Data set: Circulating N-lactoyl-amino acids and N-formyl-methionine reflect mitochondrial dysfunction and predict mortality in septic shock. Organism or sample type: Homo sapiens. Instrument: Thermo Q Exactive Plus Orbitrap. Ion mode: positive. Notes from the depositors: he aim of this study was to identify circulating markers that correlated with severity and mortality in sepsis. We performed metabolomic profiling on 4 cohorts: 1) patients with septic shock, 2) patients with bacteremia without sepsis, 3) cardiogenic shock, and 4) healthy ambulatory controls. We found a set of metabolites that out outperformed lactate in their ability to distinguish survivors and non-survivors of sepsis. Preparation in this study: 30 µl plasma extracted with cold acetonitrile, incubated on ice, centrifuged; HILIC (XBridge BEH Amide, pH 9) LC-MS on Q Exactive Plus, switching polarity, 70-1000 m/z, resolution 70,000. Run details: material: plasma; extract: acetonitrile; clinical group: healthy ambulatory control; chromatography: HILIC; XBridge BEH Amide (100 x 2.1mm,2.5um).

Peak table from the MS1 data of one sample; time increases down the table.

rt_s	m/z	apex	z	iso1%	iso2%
84	120.056	3.2e5	-	-	-
84	151.110	2.9e5	-	-	-
84	97.040	2.3e5	-	-	-
87	74.096	7.6e5	-	-	-
87	100.112	1.4e5	-	-	-
88	581.239	8.9e5	1	35	-
88	854.569	4.5e5	-	-	-
88	816.589	3.8e5	1	64	-
88	868.652	2.5e5	-	-	-
88	860.616	2.0e5	-	-	-
88	866.636	1.9e5	-	-	-
88	183.101	1.4e5	-	-	-
88	93.021	1.2e5	-	-	-
88	85.076	5.6e4	-	-	-
89	820.619	8.6e5	1	48	-
89	92.731	4.2e5	-	-	-
89	764.557	4.0e5	1	48	-
89	858.598	3.9e5	1	46	-
89	828.551	3.2e5	-	-	-
89	124.999	2.3e5	-	-	-
89	90.063	2.2e5	-	-	-
89	848.652	2.2e5	-	-	-
89	841.624	2.0e5	-	-	-
89	131.107	1.7e5	-	-	-
89	774.542	1.3e5	-	-	-
89	862.631	1.3e5	-	-	-
89	150.120	9.7e4	-	-	-
90	87.398	8.8e5	-	-	-
90	89.952	7.6e5	-	-	-
90	820.583	5.5e5	1	51	-
90	822.634	5.4e5	1	44	-
90	792.552	4.6e5	1	49	-
90	822.597	3.2e5	1	52	-
90	88.287	3.2e5	-	-	-
90	325.248	2.8e5	-	-	-
90	85.173	2.7e5	-	-	-
90	137.071	2.5e5	-	-	-
90	92.843	1.9e5	-	-	-
90	85.284	1.6e5	-	-	-
90	92.955	1.5e5	-	-	-
90	300.134	1.0e5	-	-	-
90	88.507	7.4e4	-	-	-
91	125.000	9.0e5	-	-	-
91	778.537	6.4e5	1	48	-
91	750.543	5.9e5	1	54	-
91	748.526	3.7e5	1	52	-
91	90.289	3.6e5	-	-	-
91	363.216	3.2e5	-	-	-
91	85.397	3.1e5	-	-	-
91	84.506	2.4e5	-	-	-
91	195.639	2.3e5	-	-	-
91	85.508	1.4e5	-	-	-
91	195.890	1.1e5	-	-	-
93	724.526	5.7e5	1	42	-
93	764.523	4.3e5	1	36	-
93	752.522	2.5e5	-	-	-
93	84.393	2.4e5	-	-	-
93	90.400	1.9e5	-	-	-
93	824.613	1.6e5	-	-	-
93	82.506	1.0e5	-	-	-
94	770.566	8.5e5	1	39	-
94	98.984	6.3e5	-	-	-
94	431.315	6.1e5	-	-	-
94	84.060	5.4e5	-	-	-
94	211.144	4.2e5	-	-	-
94	752.558	4.1e5	1	55	-
94	189.639	4.0e5	-	-	-
94	766.537	3.7e5	1	68	-
94	740.522	3.7e5	1	49	-
94	718.573	3.4e5	1	59	-
94	742.537	3.0e5	1	63	-
94	726.541	2.7e5	-	-	-
94	87.621	2.5e5	-	-	-
94	184.067	2.4e5	-	-	-
94	728.521	2.2e5	-	-	-
94	81.169	2.0e5	-	-	-
94	189.890	1.9e5	-	-	-
94	82.726	1.7e5	-	-	-
94	85.841	1.5e5	-	-	-
94	178.086	1.3e5	-	-	-
94	86.095	9.1e4	-	-	-
95	175.086	7.1e5	1	12	-
95	137.071	5.6e5	-	-	-
95	135.101	4.5e5	-	-	-
95	81.393	3.7e5	-	-	-
95	704.523	3.5e5	1	62	-
95	720.553	3.3e5	-	-	-
95	191.081	2.9e5	-	-	-
95	84.730	2.4e5	-	-	-
95	203.081	2.3e5	-	-	-
95	700.526	2.2e5	-	-	-
95	720.587	2.1e5	-	-	-
95	850.668	1.8e5	-	-	-
95	90.091	1.6e5	-	-	-
95	796.524	1.5e5	-	-	-
95	81.504	1.5e5	-	-	-
95	196.647	1.0e5	-	-	-
95	93.021	9.8e4	-	-	-
96	329.232	4.7e5	-	-	-
96	196.084	3.5e5	-	-	-
96	197.128	2.6e5	-	-	-
96	678.505	2.1e5	-	-	-
96	143.107	1.8e5	-	-	-
96	158.060	1.5e5	-	-	-
96	157.076	1.4e5	-	-	-
96	773.621	1.2e5	-	-	-
97	727.573	5.6e5	1	36	-
97	422.326	4.3e5	-	-	-
97	774.562	4.1e5	1	48	-
97	647.512	3.2e5	-	-	-
97	256.299	3.0e5	-	-	-
97	450.357	2.8e5	-	-	-
97	887.563	2.7e5	1	54	-
97	78.061	2.4e5	-	-	-
97	725.558	2.4e5	-	-	-
97	72.081	2.3e5	-	-	-
97	386.326	1.9e5	-	-	-
97	715.574	1.8e5	-	-	-
97	512.467	1.8e5	-	-	-
97	414.357	1.6e5	-	-	-
97	167.106	1.4e5	-	-	-
97	156.102	1.3e5	-	-	-
97	85.027	1.1e5	-	-	-
97	464.386	9.8e4	-	-	-
97	128.070	8.0e4	-	-	-
97	132.044	7.2e4	-	-	-
99	627.534	7.9e5	1	46	16
99	816.620	7.4e5	1	41	-
99	394.295	5.6e5	-	-	-
99	809.647	5.5e5	1	36	-
99	396.310	5.4e5	1	23	-
99	506.360	4.0e5	-	-	-
99	78.285	3.1e5	-	-	-
99	717.588	3.0e5	-	-	-
99	136.021	2.4e5	-	-	-
99	799.667	2.3e5	-	-	-
99	494.360	2.2e5	-	-	-
99	221.092	2.0e5	-	-	-
99	876.557	1.5e5	-	-	-
99	842.635	1.4e5	-	-	-
99	100.112	1.4e5	-	-	-
99	92.037	9.9e4	-	-	-
99	124.075	9.7e4	-	-	-
99	112.076	9.6e4	-	-	-
100	538.386	3.5e5	-	-	-
100	844.653	3.0e5	1	43	-
100	125.071	2.5e5	-	-	-
100	330.246	1.2e5	-	-	-
100	564.438	1.1e5	-	-	-
100	105.037	7.5e4	-	-	-
101	583.254	9.0e5	1	41	-
101	582.423	4.5e5	-	-	-
101	358.295	4.1e5	1	25	-
101	392.278	2.9e5	-	-	-
101	466.329	2.6e5	-	-	-
101	158.117	2.1e5	-	-	-
102	580.408	4.2e5	-	-	-
102	566.321	4.1e5	1	34	-
102	86.096	4.0e5	-	-	-
102	536.371	2.5e5	-	-	-
102	602.391	2.1e5	-	-	-
102	562.327	2.1e5	-	-	-
102	504.344	2.1e5	-	-	-
102	131.090	1.6e5	-	-	-
103	100.075	7.3e5	-	-	-
103	98.984	7.0e5	-	-	-
103	356.279	6.6e5	1	16	-
103	438.297	4.3e5	1	20	-
103	502.327	3.8e5	-	-	-
103	302.214	3.0e5	-	-	-
103	366.263	2.6e5	-	-	-
103	495.970	2.4e5	-	-	-
103	130.083	2.4e5	-	-	-
103	496.699	2.1e5	-	-	-
103	560.311	1.2e5	-	-	-
103	166.062	7.7e4	-	-	-
103	135.080	7.2e4	-	-	-
103	118.065	5.9e4	-	-	-
104	528.309	6.7e5	1	36	-
104	124.083	4.4e5	-	-	-
104	104.104	1.9e5	-	-	-
104	140.010	1.6e5	-	-	-
104	124.334	1.2e5	-	-	-
104	166.026	1.1e5	-	-	-
104	71.072	9.6e4	-	-	-
106	578.391	7.0e5	-	-	-
106	504.309	5.2e5	1	31	-
106	478.329	4.8e5	1	19	-
106	989.654	2.5e5	-	-	-
106	416.316	1.0e5	-	-	-
107	144.102	6.2e5	-	-	-
107	102.091	4.7e5	-	-	-
107	500.276	3.7e5	-	-	-
107	973.622	1.3e5	-	-	-
107	97.040	1.0e5	-	-	-
107	168.102	6.9e4	-	-	-
108	817.624	1.6e5	1	76	-
108	151.086	6.4e4	-	-	-
108	963.640	5.3e4	-	-	-
108	448.342	5.3e4	-	-	-
109	424.342	8.0e5	1	28	-
109	195.113	3.3e5	-	-	-
109	84.395	1.3e5	-	-	-
109	175.034	1.2e5	-	-	-
109	154.086	1.2e5	-	-	-
109	111.055	1.2e5	-	-	-
109	132.102	1.1e5	-	-	-
109	628.536	9.7e4	-	-	-
109	790.621	8.3e4	-	-	-
109	717.588	7.5e4	-	-	-
109	868.652	7.3e4	-	-	-
109	842.634	7.3e4	-	-	-
109	77.949	6.9e4	-	-	-
109	102.055	6.3e4	-	-	-
109	429.376	6.2e4	-	-	-
109	100.039	4.8e4	-	-	-
110	218.092	8.2e5	1	14	-
110	675.542	7.6e5	-	-	-
110	118.086	5.3e5	-	-	-
110	398.326	3.3e5	1	24	-
110	182.069	2.4e5	-	-	-
110	476.276	2.1e5	1	25	-
110	490.290	1.9e5	-	-	-
110	391.284	1.8e5	-	-	-
110	874.784	1.6e5	1	67	-
110	690.561	1.5e5	-	-	-
110	905.593	1.4e5	-	-	-
110	124.050	1.3e5	-	-	-
110	98.060	1.0e5	-	-	-
110	422.326	1.0e5	-	-	-
110	845.656	8.7e4	-	-	-
110	723.539	8.3e4	-	-	-
110	674.530	7.3e4	-	-	-
110	837.618	7.3e4	-	-	-
110	706.584	6.9e4	-	-	-
110	815.691	6.8e4	-	-	-
110	386.326	6.7e4	-	-	-
110	848.768	6.5e4	-	-	-
110	85.028	5.4e4	-	-	-
110	87.062	5.4e4	-	-	-
110	78.285	5.3e4	-	-	-
110	114.055	4.9e4	-	-	-
110	815.631	4.8e4	-	-	-
110	788.669	4.4e4	-	-	-
110	129.066	3.7e4	-	-	-
110	720.588	3.3e4	-	-	-
111	199.144	2.4e5	-	-	-
111	86.060	2.0e5	-	-	-
111	396.311	1.3e5	-	-	-
111	141.102	1.3e5	-	-	-
111	452.277	9.2e4	-	-	-
111	168.065	7.1e4	-	-	-
111	194.030	6.1e4	-	-	-
111	148.039	3.7e4	-	-	-
111	124.076	3.6e4	-	-	-
113	372.310	3.2e5	-	-	-
113	101.073	2.1e5	-	-	-
113	394.295	1.7e5	-	-	-
113	582.244	1.5e5	-	-	-
113	169.097	1.4e5	-	-	-
113	804.550	1.2e5	1	50	-
113	392.278	1.1e5	-	-	-
113	832.582	9.9e4	1	50	-
113	412.305	9.4e4	-	-	-
113	185.103	8.5e4	-	-	-
113	389.268	7.3e4	-	-	-
113	222.098	6.7e4	-	-	-
113	149.071	5.4e4	-	-	-
113	147.055	5.2e4	-	-	-
113	141.066	5.2e4	-	-	-
113	118.068	5.0e4	-	-	-
113	110.060	4.9e4	-	-	-
113	115.087	4.5e4	-	-	-
113	771.606	4.3e4	-	-	-
113	346.009	3.8e4	-	-	-
114	213.098	5.6e5	1	8	-
114	88.076	3.7e5	-	-	-
114	369.282	1.7e5	-	-	-
114	145.076	1.5e5	-	-	-
114	872.768	9.1e4	-	-	-
114	182.081	8.4e4	-	-	-
114	269.113	8.2e4	-	-	-
114	330.246	8.2e4	-	-	-
114	115.050	7.1e4	-	-	-
114	93.021	6.7e4	-	-	-
114	552.402	6.6e4	-	-	-
114	162.058	5.2e4	-	-	-
114	196.096	4.8e4	-	-	-
114	95.085	4.7e4	-	-	-
114	898.783	4.1e4	-	-	-
114	349.139	3.7e4	-	-	-
115	114.091	6.4e5	1	7	-
115	173.071	2.7e5	-	-	-
116	566.321	4.2e5	1	36	-
116	178.089	1.9e5	-	-	-
116	244.190	1.2e5	-	-	-
116	582.295	8.7e4	1	50	-
116	183.065	6.3e4	-	-	-
116	155.106	4.5e4	-	-	-
116	199.001	4.3e4	-	-	-
117	195.123	2.9e5	-	-	-
117	581.238	2.8e5	-	-	-
117	72.081	2.5e5	-	-	-
117	142.086	1.1e5	-	-	-
117	447.310	6.4e4	-	-	-
117	122.060	3.8e4	-	-	-
117	155.070	3.6e4	-	-	-
117	206.067	3.5e4	-	-	-
119	126.091	5.3e5	1	12	-
119	86.096	2.0e5	-	-	-
119	562.327	1.9e5	1	25	-
119	583.426	1.3e5	-	-	-
119	161.018	7.9e4	-	-	-
119	590.322	7.8e4	-	-	-
119	344.227	7.5e4	-	-	-
119	151.079	7.3e4	-	-	-
119	174.079	5.8e4	-	-	-
119	176.139	4.4e4	-	-	-
119	414.335	4.3e4	-	-	-
119	810.655	3.3e4	-	-	-
119	76.076	3.3e4	-	-	-
120	239.149	2.6e5	1	12	-
120	149.023	1.9e5	-	-	-
120	388.253	1.1e5	-	-	-
120	256.175	1.0e5	-	-	-
120	165.066	5.2e4	-	-	-
120	227.175	5.1e4	-	-	-
121	476.305	1.7e5	1	27	-
121	226.180	1.2e5	-	-	-
121	300.200	1.2e5	-	-	-
121	283.175	8.4e4	-	-	-
121	144.982	7.4e4	-	-	-
121	538.386	7.2e4	-	-	-
121	202.143	5.5e4	-	-	-
121	303.218	5.1e4	-	-	-
121	298.097	5.0e4	-	-	-
121	524.318	4.9e4	-	-	-
121	169.035	4.6e4	-	-	-
121	536.298	4.5e4	-	-	-
121	137.063	3.3e4	-	-	-
121	140.069	3.1e4	-	-	-
122	243.181	3.0e5	-	-	-
122	125.000	2.6e5	-	-	-
122	118.122	2.2e5	-	-	-
122	564.358	1.5e5	-	-	-
122	432.280	1.4e5	-	-	-
122	151.096	1.2e5	-	-	-
122	581.410	8.0e4	-	-	-
122	186.125	7.4e4	-	-	-
122	188.128	4.9e4	-	-	-
122	174.112	4.2e4	-	-	-
122	615.244	3.5e4	-	-	-
124	207.110	2.5e5	-	-	-
124	143.118	1.4e5	-	-	-
124	296.135	4.1e4	-	-	-
124	178.086	3.8e4	-	-	-
124	166.086	3.3e4	-	-	-
125	199.108	5.1e4	-	-	-
125	329.005	4.8e4	-	-	-
125	674.530	3.7e4	-	-	-
125	850.782	3.2e4	-	-	-
126	126.091	6.5e5	-	-	-
126	79.021	6.3e4	-	-	-
126	223.084	5.8e4	-	-	-
126	367.267	3.6e4	-	-	-
126	73.076	3.1e4	-	-	-
127	125.107	2.9e5	-	-	-
127	904.589	2.0e5	-	-	-
127	628.536	9.2e4	-	-	-
127	84.284	7.1e4	-	-	-
127	155.081	7.0e4	-	-	-
127	496.712	6.1e4	-	-	-
127	652.409	5.9e4	-	-	-
127	205.122	5.2e4	-	-	-
127	906.598	4.9e4	-	-	-
127	244.185	3.9e4	-	-	-
127	167.081	3.9e4	-	-	-
128	506.360	1.0e5	-	-	-
128	658.285	8.2e4	-	-	-
128	173.128	6.1e4	-	-	-
128	565.362	4.5e4	-	-	-
130	75.055	2.5e5	-	-	-
130	512.360	9.2e4	-	-	-
130	495.973	7.6e4	-	-	-
130	496.410	6.5e4	-	-	-
130	781.457	4.5e4	-	-	-
131	100.076	8.9e5	-	-	-
131	171.149	2.4e5	-	-	-
131	123.047	1.8e5	-	-	-
131	509.379	1.6e5	-	-	-
131	608.385	9.2e4	-	-	-
131	574.317	8.1e4	-	-	-
131	105.037	7.2e4	-	-	-
131	279.159	5.3e4	-	-	-
131	243.134	4.9e4	-	-	-
131	788.668	4.3e4	-	-	-
131	109.101	3.7e4	-	-	-
131	126.055	3.1e4	-	-	-
132	80.049	6.2e5	-	-	-
132	116.071	5.4e5	1	5	-
